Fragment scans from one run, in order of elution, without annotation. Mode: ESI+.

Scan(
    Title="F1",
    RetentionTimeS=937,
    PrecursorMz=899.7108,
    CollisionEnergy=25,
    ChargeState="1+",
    peaks={899.7087: 100, 99.9679: 7, 184.0734: 5, 230.1225: 4, 812.6938: 4, 99.9621: 3, 643.4649: 3, 597.4828: 3}
)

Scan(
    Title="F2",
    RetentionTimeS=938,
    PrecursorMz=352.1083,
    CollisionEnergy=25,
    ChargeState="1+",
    peaks={102.1283: 100, 97.4846: 19, 97.4779: 8, 167.3433: 5, 227.2266: 5, 93.8399: 4, 85.7534: 4, 162.7860: 4, 86.1955: 4}
)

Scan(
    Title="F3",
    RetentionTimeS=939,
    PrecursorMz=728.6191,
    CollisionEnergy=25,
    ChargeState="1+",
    peaks={578.9367: 100, 195.0985: 71, 563.4418: 69, 111.0276: 39, 360.9304: 32}
)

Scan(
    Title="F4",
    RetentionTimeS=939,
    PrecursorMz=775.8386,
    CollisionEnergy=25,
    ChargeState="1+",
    peaks={775.8381: 100, 254.2479: 27, 522.5981: 22, 184.0739: 2, 193.9622: 1, 522.5195: 1, 438.4952: 1, 539.6668: 1, 466.5380: 1}
)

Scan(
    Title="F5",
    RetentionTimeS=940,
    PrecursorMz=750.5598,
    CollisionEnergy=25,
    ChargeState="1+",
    peaks={88.1128: 100, 541.3433: 3, 627.8801: 3, 465.6738: 3, 688.8448: 3, 124.8611: 3, 455.5418: 2, 357.7004: 2}
)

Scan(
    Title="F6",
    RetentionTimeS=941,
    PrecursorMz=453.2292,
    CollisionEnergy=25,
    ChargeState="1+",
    peaks={102.1283: 100, 97.4822: 12}
)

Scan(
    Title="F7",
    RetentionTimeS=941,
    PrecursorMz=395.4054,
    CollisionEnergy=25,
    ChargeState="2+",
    peaks={395.4058: 100, 386.8922: 92, 387.3933: 23, 337.8506: 13, 97.4844: 10, 732.7435: 6, 522.5995: 3, 715.7281: 3, 351.8647: 3, 548.6097: 3}
)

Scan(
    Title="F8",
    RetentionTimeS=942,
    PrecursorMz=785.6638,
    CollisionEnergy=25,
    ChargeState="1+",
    peaks={785.6622: 100, 557.4567: 6, 517.4236: 5, 521.4583: 5, 334.8470: 3, 125.1323: 3, 184.0732: 3, 529.4150: 3, 104.9851: 2}
)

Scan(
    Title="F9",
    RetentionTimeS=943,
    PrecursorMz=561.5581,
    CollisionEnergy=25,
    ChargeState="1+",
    peaks={561.5587: 100}
)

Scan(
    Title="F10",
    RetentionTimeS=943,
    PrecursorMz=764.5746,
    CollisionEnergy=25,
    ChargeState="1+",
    peaks={102.1283: 100}
)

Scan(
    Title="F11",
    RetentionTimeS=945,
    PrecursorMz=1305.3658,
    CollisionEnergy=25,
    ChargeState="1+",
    peaks={97.4857: 100, 97.4785: 92, 1203.3564: 29, 230.0066: 28, 239.6922: 26, 350.2288: 23, 89.7097: 22, 106.6615: 22, 114.6181: 22, 145.5271: 22}
)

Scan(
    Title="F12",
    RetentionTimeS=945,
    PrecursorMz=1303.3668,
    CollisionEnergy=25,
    peaks={659.6563: 100, 119.9623: 97, 622.2495: 96, 86.0444: 90}
)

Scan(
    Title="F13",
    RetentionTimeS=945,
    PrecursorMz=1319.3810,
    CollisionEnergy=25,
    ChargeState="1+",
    peaks={230.0439: 100, 1312.1733: 75, 1244.3949: 75, 178.2117: 74, 615.5530: 72, 447.7520: 70, 166.8149: 57}
)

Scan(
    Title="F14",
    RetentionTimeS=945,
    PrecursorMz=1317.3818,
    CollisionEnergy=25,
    peaks={97.4835: 100, 857.8506: 27, 85.9052: 26, 142.6372: 24, 155.9844: 23}
)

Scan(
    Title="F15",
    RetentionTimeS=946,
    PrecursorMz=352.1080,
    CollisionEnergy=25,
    peaks={102.1283: 100, 147.1102: 5, 122.9684: 4}
)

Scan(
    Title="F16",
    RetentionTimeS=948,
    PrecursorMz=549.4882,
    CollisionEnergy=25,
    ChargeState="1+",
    peaks={549.4871: 100, 95.0862: 34, 83.0861: 22, 81.0706: 22, 97.1016: 14, 109.1016: 14, 85.1019: 12, 123.1171: 11, 135.1170: 11, 265.2521: 10}
)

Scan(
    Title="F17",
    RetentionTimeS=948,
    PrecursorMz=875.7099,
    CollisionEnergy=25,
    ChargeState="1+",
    peaks={875.7093: 100, 184.0738: 8, 647.5009: 5, 578.9846: 4, 619.4708: 3, 95.0859: 3, 578.9028: 3, 523.4757: 2, 356.6831: 2, 365.3399: 2}
)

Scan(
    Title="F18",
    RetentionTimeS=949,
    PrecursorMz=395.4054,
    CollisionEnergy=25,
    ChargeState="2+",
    peaks={395.4055: 100, 386.8922: 96, 387.3942: 25, 337.8494: 9, 97.4839: 9, 732.7418: 5, 97.4775: 3, 522.5947: 3, 123.0921: 2, 360.3816: 2}
)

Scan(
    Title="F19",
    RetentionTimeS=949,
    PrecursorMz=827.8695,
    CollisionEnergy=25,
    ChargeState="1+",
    peaks={827.8696: 100, 306.2794: 31, 522.5977: 24, 91.9859: 6, 91.9793: 2, 206.9719: 1, 310.3109: 1}
)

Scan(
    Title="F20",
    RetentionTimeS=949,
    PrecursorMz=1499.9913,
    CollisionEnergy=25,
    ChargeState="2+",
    peaks={1499.9941: 100, 278.9410: 76, 897.4625: 64, 899.4780: 62, 296.9512: 46, 603.5346: 41, 601.5196: 38, 881.4695: 35, 879.4470: 35, 97.4832: 30}
)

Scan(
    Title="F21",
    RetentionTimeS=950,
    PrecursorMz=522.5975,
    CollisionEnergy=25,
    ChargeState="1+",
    peaks={522.5981: 100, 421.6670: 1}
)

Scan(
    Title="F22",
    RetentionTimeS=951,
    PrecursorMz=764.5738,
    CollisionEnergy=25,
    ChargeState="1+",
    peaks={102.1283: 100}
)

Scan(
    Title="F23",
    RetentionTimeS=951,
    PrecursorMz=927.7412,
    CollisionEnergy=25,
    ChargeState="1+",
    peaks={927.7326: 100, 645.4853: 7, 363.3370: 6, 673.5161: 6, 103.0830: 5, 597.4871: 5, 623.4990: 4, 184.0737: 3, 651.5286: 2, 575.5063: 2}
)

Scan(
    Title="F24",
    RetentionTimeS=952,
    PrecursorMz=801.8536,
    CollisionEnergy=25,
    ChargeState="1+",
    peaks={801.8508: 100, 522.5991: 32, 280.2643: 29, 184.0733: 12, 578.9894: 11, 89.0947: 9, 552.3895: 5, 159.0876: 5, 151.0986: 4}
)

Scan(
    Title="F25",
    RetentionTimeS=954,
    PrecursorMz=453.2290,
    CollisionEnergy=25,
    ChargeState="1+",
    peaks={102.1283: 100}
)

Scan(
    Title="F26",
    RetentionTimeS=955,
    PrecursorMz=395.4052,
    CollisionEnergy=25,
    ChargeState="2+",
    peaks={395.4055: 100, 386.8922: 93, 387.3933: 24, 337.8492: 10, 97.4804: 8, 732.7432: 7, 522.5970: 5, 715.7118: 3, 338.3510: 2, 351.8644: 2}
)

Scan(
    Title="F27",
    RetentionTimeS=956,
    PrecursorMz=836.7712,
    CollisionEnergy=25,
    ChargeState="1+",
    peaks={184.0733: 100, 336.9471: 82, 290.9952: 80}
)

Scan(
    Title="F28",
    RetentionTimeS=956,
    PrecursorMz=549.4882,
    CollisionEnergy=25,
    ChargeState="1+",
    peaks={549.4872: 100, 95.0862: 32, 81.0706: 25, 109.1016: 20, 83.0863: 18, 97.1016: 16, 135.1172: 15, 121.1017: 13, 211.2061: 10, 85.1019: 9}
)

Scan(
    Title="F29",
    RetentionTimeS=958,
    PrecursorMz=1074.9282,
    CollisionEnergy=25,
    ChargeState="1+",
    peaks={264.2687: 100, 1056.9006: 10, 612.6071: 10, 630.6143: 10, 252.2677: 8, 282.2794: 8, 262.2534: 7, 264.2969: 4, 749.4441: 4, 614.6237: 3}
)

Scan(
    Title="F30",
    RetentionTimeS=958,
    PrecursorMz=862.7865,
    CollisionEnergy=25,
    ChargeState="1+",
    peaks={97.4857: 100, 97.4788: 84, 552.6579: 38, 75.1999: 31, 647.5347: 31}
)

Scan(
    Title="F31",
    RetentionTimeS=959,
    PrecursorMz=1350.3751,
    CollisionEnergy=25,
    peaks={239.0950: 100, 299.0619: 99, 355.0700: 95, 359.0286: 72, 225.0430: 57, 167.0556: 41, 429.0893: 37, 91.0580: 30, 221.0845: 26, 285.0099: 25}
)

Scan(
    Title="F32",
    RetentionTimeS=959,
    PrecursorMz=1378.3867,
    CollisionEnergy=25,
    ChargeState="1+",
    peaks={97.4807: 100, 577.5200: 45, 1169.7408: 26, 100.3960: 24, 142.8024: 22}
)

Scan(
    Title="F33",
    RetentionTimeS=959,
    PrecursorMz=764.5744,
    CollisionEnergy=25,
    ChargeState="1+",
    peaks={102.1283: 100}
)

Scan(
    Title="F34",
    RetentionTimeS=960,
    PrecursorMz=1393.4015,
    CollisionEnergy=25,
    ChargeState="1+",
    peaks={578.7572: 100, 578.8491: 69, 1328.9713: 40, 868.3228: 34, 1385.4443: 33}
)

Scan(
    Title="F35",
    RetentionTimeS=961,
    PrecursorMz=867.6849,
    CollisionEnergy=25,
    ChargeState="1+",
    peaks={578.9925: 100, 867.6786: 83, 102.1281: 60, 185.0556: 26}
)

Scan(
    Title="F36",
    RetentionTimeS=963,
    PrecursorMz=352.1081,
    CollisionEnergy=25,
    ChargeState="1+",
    peaks={102.1283: 100}
)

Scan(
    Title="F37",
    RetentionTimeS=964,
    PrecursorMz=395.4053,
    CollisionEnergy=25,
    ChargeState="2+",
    peaks={386.8921: 100, 395.4058: 99, 387.3943: 22, 97.4794: 11, 337.8505: 8, 97.4864: 6, 230.0932: 3, 732.7446: 3, 522.5951: 3, 123.0920: 3}
)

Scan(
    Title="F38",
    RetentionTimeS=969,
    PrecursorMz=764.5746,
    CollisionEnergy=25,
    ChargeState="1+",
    peaks={102.1283: 100}
)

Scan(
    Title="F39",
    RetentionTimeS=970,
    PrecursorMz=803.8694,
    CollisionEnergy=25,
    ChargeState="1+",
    peaks={803.8695: 100, 282.2794: 28, 522.5978: 22}
)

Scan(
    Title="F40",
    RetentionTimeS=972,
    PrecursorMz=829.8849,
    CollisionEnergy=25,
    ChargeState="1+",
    peaks={829.8849: 100, 308.2949: 27, 522.5979: 22, 548.6156: 1}
)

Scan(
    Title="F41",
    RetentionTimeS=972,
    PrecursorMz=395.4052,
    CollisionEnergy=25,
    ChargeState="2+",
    peaks={395.4059: 100, 386.8920: 97, 387.3937: 29, 337.8503: 14, 97.4845: 5, 338.3491: 5, 386.9418: 5, 732.7487: 4, 522.5955: 4, 715.7212: 3}
)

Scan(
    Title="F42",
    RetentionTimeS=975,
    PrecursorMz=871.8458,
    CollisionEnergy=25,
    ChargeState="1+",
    peaks={466.4850: 100, 465.9963: 57, 184.0733: 41, 156.1590: 32}
)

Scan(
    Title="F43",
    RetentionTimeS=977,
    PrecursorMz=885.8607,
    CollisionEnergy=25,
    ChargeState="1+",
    peaks={80.9487: 100, 827.7092: 75, 75.1005: 11, 809.3063: 9, 508.3524: 9, 184.0748: 9, 406.4630: 8}
)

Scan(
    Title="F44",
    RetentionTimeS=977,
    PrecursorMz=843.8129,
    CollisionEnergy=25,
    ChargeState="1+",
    peaks={570.5480: 100, 584.5656: 61, 523.4682: 51, 95.0864: 37, 236.8429: 29, 796.8604: 29, 136.8342: 29, 225.2244: 27, 328.0211: 27, 93.9728: 27}
)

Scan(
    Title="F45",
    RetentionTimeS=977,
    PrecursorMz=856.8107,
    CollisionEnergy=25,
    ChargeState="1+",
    peaks={85.1017: 100, 81.0706: 49, 574.4771: 44, 583.5150: 41, 415.7896: 41, 295.8840: 39, 265.3080: 34}
)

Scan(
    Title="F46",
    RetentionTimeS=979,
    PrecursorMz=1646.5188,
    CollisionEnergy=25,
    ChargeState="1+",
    peaks={834.7539: 100, 835.7570: 98, 592.5298: 15, 570.5479: 8, 593.5334: 8, 97.4803: 6, 92.8622: 5, 92.7507: 5, 545.4506: 4, 571.5517: 3}
)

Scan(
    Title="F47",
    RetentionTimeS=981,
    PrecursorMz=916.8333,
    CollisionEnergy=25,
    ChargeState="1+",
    peaks={184.0740: 100, 102.1284: 38, 101.8668: 34, 660.5541: 30, 771.9297: 27, 159.1414: 22, 311.6772: 20, 377.0451: 19, 88.9402: 18}
)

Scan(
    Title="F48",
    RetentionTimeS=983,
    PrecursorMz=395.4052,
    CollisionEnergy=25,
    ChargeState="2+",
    peaks={395.4055: 100, 386.8925: 86, 387.3932: 33, 337.8501: 14, 97.4850: 10, 522.6009: 5, 97.4780: 4, 386.8433: 4, 671.8720: 3, 514.9249: 3}
)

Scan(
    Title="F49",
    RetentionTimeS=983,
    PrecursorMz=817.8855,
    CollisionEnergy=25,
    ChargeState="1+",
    peaks={817.8784: 100, 296.2947: 24, 522.5972: 19, 90.8762: 7, 184.0732: 5, 579.0473: 4, 578.9653: 3, 545.7571: 2, 288.8107: 2, 589.7687: 2}
)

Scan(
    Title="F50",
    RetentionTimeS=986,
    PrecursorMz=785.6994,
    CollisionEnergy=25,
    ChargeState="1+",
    peaks={785.7000: 100, 184.0744: 2, 85.1018: 2, 481.4658: 2, 81.9448: 1, 484.7481: 1, 152.9669: 1, 238.7886: 1, 209.8691: 1, 152.1756: 1}
)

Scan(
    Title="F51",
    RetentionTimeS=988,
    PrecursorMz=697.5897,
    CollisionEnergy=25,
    peaks={697.5892: 100, 329.2452: 38, 120.9655: 5, 91.9881: 5, 588.2010: 5, 274.7425: 4, 91.8854: 4, 577.1769: 4, 350.8937: 4}
)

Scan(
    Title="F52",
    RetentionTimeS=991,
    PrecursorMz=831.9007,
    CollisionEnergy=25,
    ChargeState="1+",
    peaks={831.9011: 100, 310.3105: 28, 522.5978: 23, 548.6148: 1}
)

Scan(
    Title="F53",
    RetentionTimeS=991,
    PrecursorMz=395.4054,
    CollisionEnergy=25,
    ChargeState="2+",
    peaks={386.8923: 100, 395.4057: 97, 387.3928: 27, 97.4808: 11, 337.8496: 10, 522.5970: 5, 732.7430: 4, 338.3491: 3, 358.3657: 3, 733.7434: 3}
)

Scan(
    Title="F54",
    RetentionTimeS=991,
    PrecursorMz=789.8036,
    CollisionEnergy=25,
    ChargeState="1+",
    peaks={789.8039: 100, 207.1607: 12, 565.6369: 10, 225.1711: 8, 715.7178: 8, 208.1450: 6, 184.0734: 6, 123.0921: 6, 548.6163: 4, 522.5990: 4}
)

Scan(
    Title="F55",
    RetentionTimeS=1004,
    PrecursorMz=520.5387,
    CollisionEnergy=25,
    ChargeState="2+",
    peaks={520.5391: 100, 512.0253: 66, 499.0175: 47, 512.5284: 23, 499.5180: 21, 282.3150: 18, 758.7610: 13, 97.4809: 9, 379.8846: 9, 983.0060: 6}
)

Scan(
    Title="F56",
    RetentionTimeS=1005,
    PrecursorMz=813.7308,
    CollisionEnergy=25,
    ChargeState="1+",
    peaks={813.7306: 100, 85.1021: 2, 184.0738: 1, 537.5255: 1, 509.4947: 1, 535.5111: 1, 559.5012: 1}
)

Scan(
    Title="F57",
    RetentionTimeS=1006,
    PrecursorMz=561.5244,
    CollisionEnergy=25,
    peaks={85.1019: 100, 561.5226: 58, 97.1017: 34, 83.0863: 25, 81.0706: 21, 95.0860: 16, 111.1172: 16, 99.1175: 12, 109.1015: 12, 123.1174: 9}
)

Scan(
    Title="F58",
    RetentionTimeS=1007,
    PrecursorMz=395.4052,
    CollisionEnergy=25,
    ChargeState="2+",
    peaks={386.8922: 100, 395.4058: 94, 387.3925: 31, 97.4829: 13, 337.8513: 9, 732.7542: 6, 522.5975: 4, 360.3827: 3, 314.7894: 3, 75.7546: 3}
)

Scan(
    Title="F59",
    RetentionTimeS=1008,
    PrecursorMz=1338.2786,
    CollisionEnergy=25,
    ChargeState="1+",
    peaks={680.6337: 100, 312.2891: 26, 679.6283: 4, 681.6365: 4, 369.3531: 4}
)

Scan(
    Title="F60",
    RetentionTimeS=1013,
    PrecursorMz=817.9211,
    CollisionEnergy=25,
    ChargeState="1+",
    peaks={817.9214: 100, 548.6133: 80, 522.5977: 28, 296.3313: 20, 90.8797: 6}
)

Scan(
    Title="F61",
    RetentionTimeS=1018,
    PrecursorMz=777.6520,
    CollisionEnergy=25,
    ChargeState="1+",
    peaks={777.6509: 100, 409.3084: 43, 579.0337: 8, 578.9575: 7, 459.4745: 4, 544.4102: 4}
)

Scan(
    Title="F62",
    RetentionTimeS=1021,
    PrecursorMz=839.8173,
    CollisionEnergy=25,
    peaks={85.1021: 100, 566.5484: 66, 565.5425: 58, 539.5319: 44, 538.5225: 32, 86.1052: 28, 564.5469: 27, 580.5277: 22, 235.0652: 22, 123.1472: 21}
)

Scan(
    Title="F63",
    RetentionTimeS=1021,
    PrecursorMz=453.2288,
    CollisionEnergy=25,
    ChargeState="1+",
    peaks={102.1283: 100, 97.4816: 4}
)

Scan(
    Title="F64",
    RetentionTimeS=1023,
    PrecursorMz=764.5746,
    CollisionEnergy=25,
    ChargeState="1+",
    peaks={102.1283: 100}
)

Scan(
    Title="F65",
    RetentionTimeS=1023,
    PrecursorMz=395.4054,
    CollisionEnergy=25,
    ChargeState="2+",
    peaks={386.8921: 100, 395.4060: 90, 387.3946: 19, 337.8488: 14, 732.7437: 7, 522.5978: 6, 578.9841: 4, 351.8678: 4, 338.3508: 4, 579.0610: 4}
)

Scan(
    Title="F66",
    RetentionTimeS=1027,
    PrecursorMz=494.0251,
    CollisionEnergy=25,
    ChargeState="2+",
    peaks={282.3157: 100, 472.5043: 88, 705.7358: 51, 473.0063: 39, 327.3737: 30, 660.6775: 27, 353.3713: 24, 141.1024: 18, 565.6405: 17, 494.0245: 17}
)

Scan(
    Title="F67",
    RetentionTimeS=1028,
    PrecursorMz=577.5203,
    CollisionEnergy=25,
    peaks={577.5158: 100, 85.1019: 89, 95.0862: 50, 83.0863: 42, 81.0706: 30, 97.1018: 24, 109.1018: 23, 265.2521: 14, 123.1168: 13, 135.1171: 11}
)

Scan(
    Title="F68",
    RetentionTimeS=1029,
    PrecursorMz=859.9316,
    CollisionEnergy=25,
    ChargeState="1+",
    peaks={338.3419: 100, 859.9313: 51}
)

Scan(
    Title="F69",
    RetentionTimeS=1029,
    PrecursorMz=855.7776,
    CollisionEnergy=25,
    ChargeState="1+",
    peaks={855.7764: 100, 95.0866: 5, 95.0814: 3, 718.7404: 3, 374.2789: 2, 637.6422: 2, 577.6460: 2, 607.0085: 2, 171.9015: 2}
)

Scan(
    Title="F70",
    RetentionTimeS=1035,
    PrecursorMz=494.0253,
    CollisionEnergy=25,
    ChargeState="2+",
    peaks={282.3157: 100, 472.5042: 96, 705.7344: 48, 473.0064: 30, 327.3732: 28, 660.6779: 26, 565.6382: 20, 353.3707: 18, 141.1024: 16, 485.5122: 15}
)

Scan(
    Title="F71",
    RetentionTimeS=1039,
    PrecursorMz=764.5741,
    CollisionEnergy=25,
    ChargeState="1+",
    peaks={102.1282: 100}
)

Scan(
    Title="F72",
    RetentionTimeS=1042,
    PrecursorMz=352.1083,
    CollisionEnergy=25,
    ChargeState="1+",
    peaks={102.1283: 100, 97.4799: 4, 105.1956: 3, 104.3999: 3, 329.1840: 3, 148.1971: 3, 176.5484: 3}
)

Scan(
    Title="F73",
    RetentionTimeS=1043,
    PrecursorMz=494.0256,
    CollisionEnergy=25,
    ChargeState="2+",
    peaks={282.3159: 100, 472.5045: 86, 705.7339: 59, 473.0061: 36, 327.3734: 26, 660.6772: 24, 353.3710: 21, 565.6389: 16, 141.1026: 14, 494.0227: 13}
)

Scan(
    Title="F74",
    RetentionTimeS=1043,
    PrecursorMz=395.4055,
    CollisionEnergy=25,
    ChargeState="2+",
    peaks={395.4054: 100, 386.8919: 92, 387.3940: 29, 337.8499: 11, 97.4791: 9, 97.4859: 8, 615.0571: 4, 468.6810: 4, 522.6022: 3, 175.2478: 3}
)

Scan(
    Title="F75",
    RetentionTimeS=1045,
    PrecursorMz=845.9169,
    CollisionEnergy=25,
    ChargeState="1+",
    peaks={845.9164: 100, 324.3263: 64, 93.9905: 6, 548.6143: 2, 817.9240: 1}
)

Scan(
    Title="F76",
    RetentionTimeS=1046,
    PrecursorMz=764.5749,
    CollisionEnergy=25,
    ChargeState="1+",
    peaks={102.1283: 100}
)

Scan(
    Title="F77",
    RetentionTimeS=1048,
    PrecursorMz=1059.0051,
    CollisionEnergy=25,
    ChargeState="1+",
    peaks={88.1127: 100}
)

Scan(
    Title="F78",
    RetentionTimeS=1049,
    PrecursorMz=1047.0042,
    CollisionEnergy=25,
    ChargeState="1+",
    peaks={102.1283: 100, 85.1019: 7}
)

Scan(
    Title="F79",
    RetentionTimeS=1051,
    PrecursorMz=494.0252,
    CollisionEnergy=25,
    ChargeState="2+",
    peaks={472.5043: 100, 282.3155: 95, 705.7349: 53, 473.0067: 35, 327.3736: 29, 660.6764: 23, 494.0250: 19, 353.3705: 18, 565.6398: 17, 141.1025: 16}
)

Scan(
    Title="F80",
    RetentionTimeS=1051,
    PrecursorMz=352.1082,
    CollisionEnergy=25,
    peaks={102.1283: 100}
)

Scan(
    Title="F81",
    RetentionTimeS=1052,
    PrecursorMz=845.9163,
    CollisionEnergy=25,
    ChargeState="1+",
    peaks={845.9168: 100, 324.3262: 62, 93.9911: 5, 93.9848: 3, 324.3651: 2, 324.2861: 2, 548.6210: 2, 477.9029: 2, 178.1272: 1, 359.1100: 1}
)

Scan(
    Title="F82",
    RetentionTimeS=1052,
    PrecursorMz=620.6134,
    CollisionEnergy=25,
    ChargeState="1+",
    peaks={620.6132: 100, 97.4818: 2, 155.1569: 1, 155.1431: 1}
)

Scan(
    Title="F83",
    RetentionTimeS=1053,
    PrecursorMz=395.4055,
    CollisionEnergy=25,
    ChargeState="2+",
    peaks={386.8921: 100, 395.4061: 98, 387.3936: 24, 337.8494: 12, 97.4825: 7, 522.5981: 6, 732.7421: 5, 403.7327: 4, 434.5601: 3, 169.0013: 3}
)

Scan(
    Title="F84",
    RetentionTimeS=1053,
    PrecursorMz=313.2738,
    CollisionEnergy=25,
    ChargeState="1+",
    peaks={313.2718: 100, 271.2270: 49, 80.9487: 36, 95.0862: 24, 235.2051: 23, 109.1020: 22, 111.1172: 20, 100.1386: 19, 85.1017: 16}
)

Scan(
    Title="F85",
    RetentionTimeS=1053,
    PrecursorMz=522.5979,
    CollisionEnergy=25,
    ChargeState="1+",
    peaks={522.5981: 100, 184.0736: 6, 337.9780: 1, 216.9488: 1, 212.0283: 1, 124.1469: 1, 160.7972: 1}
)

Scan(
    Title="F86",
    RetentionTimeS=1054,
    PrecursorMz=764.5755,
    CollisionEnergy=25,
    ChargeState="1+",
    peaks={102.1282: 100}
)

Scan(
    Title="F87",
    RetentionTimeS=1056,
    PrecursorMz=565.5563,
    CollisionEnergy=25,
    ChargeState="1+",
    peaks={85.1019: 100, 565.5527: 54, 99.1173: 15, 83.0864: 10, 548.6153: 10, 81.0707: 9, 127.1487: 8, 97.1017: 8, 109.1021: 7, 225.1670: 6}
)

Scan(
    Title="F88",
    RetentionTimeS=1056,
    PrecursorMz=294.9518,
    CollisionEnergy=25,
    peaks={294.9521: 100, 277.2162: 20, 79.1088: 16, 137.0596: 15, 188.9160: 15}
)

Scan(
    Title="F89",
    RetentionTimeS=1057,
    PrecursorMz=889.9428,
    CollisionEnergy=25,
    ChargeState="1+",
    peaks={889.9423: 100, 368.3526: 36, 340.3212: 20, 98.8830: 6, 548.6130: 2, 98.8758: 2}
)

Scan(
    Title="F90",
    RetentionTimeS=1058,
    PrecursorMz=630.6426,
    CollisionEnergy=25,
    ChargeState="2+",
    peaks={630.6426: 100, 369.8474: 8, 522.6009: 7, 578.8020: 6, 97.4819: 6, 738.6871: 5, 578.7222: 4, 114.3742: 3, 150.8297: 3, 261.2850: 3}
)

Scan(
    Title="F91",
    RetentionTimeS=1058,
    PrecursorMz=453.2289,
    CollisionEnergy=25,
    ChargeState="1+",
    peaks={102.1283: 100, 97.4823: 2}
)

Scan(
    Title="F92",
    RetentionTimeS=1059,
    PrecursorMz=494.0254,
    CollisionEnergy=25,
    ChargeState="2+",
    peaks={282.3159: 100, 472.5038: 80, 705.7328: 58, 473.0050: 32, 327.3734: 31, 660.6773: 23, 565.6396: 17, 494.0253: 15, 353.3715: 15, 97.4790: 13}
)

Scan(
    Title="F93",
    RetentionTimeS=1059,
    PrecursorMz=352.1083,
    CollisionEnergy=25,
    peaks={102.1282: 100}
)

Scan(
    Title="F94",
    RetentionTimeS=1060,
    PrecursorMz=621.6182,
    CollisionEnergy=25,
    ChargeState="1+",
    peaks={621.6163: 100, 85.1018: 72, 324.7879: 26, 223.1017: 25, 223.2797: 24}
)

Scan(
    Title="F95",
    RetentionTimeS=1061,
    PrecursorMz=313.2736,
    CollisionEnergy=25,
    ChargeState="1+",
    peaks={313.2730: 100, 271.2271: 38, 95.0860: 32, 81.0706: 32, 80.9485: 25, 109.1018: 24, 113.0966: 16, 265.8578: 15, 85.1017: 15, 83.0861: 15}
)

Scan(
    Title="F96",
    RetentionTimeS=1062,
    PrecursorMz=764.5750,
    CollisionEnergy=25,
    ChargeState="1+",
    peaks={102.1283: 100}
)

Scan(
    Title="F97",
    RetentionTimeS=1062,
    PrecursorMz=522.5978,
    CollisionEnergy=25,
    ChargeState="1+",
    peaks={522.5978: 100, 184.0745: 4, 478.7648: 1, 77.8734: 1, 194.1505: 1, 300.0209: 1, 151.0740: 1, 276.7699: 1, 260.0834: 1}
)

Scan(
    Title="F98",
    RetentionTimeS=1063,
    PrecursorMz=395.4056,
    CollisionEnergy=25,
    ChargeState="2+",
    peaks={395.4052: 100, 386.8923: 88, 387.3937: 24, 97.4811: 7, 337.8499: 5, 732.7449: 5, 522.5939: 5, 693.6499: 5, 660.1435: 4, 233.8511: 4}
)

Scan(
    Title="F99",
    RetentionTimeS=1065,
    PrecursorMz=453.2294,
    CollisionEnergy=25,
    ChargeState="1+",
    peaks={102.1283: 100}
)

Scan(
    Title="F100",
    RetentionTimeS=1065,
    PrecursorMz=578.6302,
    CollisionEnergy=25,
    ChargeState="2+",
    peaks={578.6296: 100, 97.4831: 6, 591.6194: 3, 1037.9401: 1, 1016.7693: 1, 158.6461: 1, 548.9056: 1, 403.0174: 1, 201.9020: 1, 190.4102: 1}
)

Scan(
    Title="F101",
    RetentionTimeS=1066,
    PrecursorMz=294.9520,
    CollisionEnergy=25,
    peaks={294.9525: 100, 277.2176: 25, 259.2034: 23, 133.0649: 20, 275.8109: 20, 252.9766: 18, 128.8293: 18}
)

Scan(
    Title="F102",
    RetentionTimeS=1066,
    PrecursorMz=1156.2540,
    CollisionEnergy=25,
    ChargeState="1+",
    peaks={591.6188: 100, 565.6398: 50, 1156.2520: 34, 548.6116: 8, 102.1282: 8, 578.9302: 7, 579.0062: 3, 1154.6160: 3, 349.7148: 3, 145.9199: 3}
)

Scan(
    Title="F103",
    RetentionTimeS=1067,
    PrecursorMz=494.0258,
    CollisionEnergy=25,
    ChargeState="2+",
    peaks={472.5039: 100, 282.3155: 89, 705.7334: 41, 473.0085: 38, 327.3735: 32, 97.4828: 31, 353.3710: 29, 660.6739: 19, 565.6395: 18, 485.5125: 16}
)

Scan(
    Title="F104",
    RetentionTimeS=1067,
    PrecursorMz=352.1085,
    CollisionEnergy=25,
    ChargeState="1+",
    peaks={102.1283: 100, 230.0819: 2}
)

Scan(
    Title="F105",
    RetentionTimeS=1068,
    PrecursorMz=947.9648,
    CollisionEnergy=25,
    peaks={947.9636: 100, 675.6640: 1, 198.8330: 1, 253.1260: 1, 205.8677: 1}
)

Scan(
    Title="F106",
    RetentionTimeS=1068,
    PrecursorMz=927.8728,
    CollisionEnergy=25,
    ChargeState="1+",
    peaks={927.8712: 100, 103.0971: 6, 578.9125: 5, 117.1263: 3, 85.1022: 3, 904.4191: 2, 844.9066: 2, 207.0061: 2, 309.1346: 2}
)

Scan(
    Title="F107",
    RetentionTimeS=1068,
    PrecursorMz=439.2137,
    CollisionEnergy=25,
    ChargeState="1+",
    peaks={102.1282: 100, 88.1127: 43, 194.9409: 4, 168.8182: 4}
)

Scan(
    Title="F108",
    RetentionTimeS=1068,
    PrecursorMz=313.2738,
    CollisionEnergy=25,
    peaks={313.2721: 100, 271.2267: 53, 137.1325: 32, 95.0864: 30, 83.0864: 24, 81.0708: 23, 109.1017: 22, 113.0963: 18, 229.9604: 17}
)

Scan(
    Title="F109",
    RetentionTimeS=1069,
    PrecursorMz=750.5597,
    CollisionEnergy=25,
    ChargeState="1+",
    peaks={88.1128: 100, 97.4847: 8, 310.1261: 3, 97.0566: 3, 165.5308: 3}
)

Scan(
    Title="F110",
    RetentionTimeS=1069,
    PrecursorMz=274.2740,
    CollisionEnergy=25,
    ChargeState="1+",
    peaks={274.2742: 100, 139.0236: 1}
)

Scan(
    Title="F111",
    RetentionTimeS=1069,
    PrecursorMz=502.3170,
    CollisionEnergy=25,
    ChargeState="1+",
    peaks={88.1127: 100, 97.4846: 9, 366.0065: 8, 302.4370: 7, 178.3182: 7, 175.5277: 7, 269.7525: 7}
)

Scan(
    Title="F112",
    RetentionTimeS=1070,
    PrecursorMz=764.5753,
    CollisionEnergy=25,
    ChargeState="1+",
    peaks={102.1283: 100}
)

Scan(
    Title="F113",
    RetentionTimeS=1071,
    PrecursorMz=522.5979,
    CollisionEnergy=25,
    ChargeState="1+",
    peaks={522.5982: 100, 184.0744: 3, 157.9288: 2, 317.7798: 2, 339.1538: 2, 473.9425: 2, 84.0464: 1}
)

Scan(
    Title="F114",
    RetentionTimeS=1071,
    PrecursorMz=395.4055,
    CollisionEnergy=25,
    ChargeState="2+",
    peaks={386.8915: 100, 395.4054: 84, 387.3943: 19, 337.8505: 13, 732.7416: 9, 97.4820: 8, 141.4588: 6, 227.2975: 5, 241.0186: 5, 108.4833: 5}
)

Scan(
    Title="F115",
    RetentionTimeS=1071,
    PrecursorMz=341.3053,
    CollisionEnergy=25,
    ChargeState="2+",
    peaks={578.9306: 100, 95.0859: 85, 341.3059: 73, 579.0257: 53, 85.1019: 49, 97.4824: 48, 109.1014: 48, 299.2574: 42, 123.1173: 39, 167.2194: 38}
)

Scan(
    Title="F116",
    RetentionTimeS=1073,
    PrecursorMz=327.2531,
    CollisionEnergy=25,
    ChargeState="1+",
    peaks={327.2525: 100, 127.1121: 87, 89.0605: 73, 109.1014: 55, 97.1018: 42, 81.0707: 41, 80.9487: 39, 133.0860: 39, 95.0863: 38, 83.0862: 24}
)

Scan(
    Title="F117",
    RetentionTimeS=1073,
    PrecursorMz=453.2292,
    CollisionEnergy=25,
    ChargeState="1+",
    peaks={102.1283: 100}
)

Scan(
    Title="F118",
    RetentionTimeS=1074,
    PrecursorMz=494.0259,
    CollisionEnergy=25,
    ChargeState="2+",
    peaks={282.3157: 100, 472.5053: 74, 705.7339: 49, 473.0074: 35, 660.6796: 29, 327.3728: 27, 494.0222: 26, 97.4791: 24, 565.6365: 19, 485.5079: 18}
)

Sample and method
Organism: Homo sapiens
Mass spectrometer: Thermo Q Exactive Orbitrap
Run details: genotype: STBD1 knockdown (shSTBD1); method: positive ion mode; extract: methanol-chloroform lipid extraction; medium: DMEM with 10% fetal bovine serum; strain: RCC4; material: renal cancer cells
Data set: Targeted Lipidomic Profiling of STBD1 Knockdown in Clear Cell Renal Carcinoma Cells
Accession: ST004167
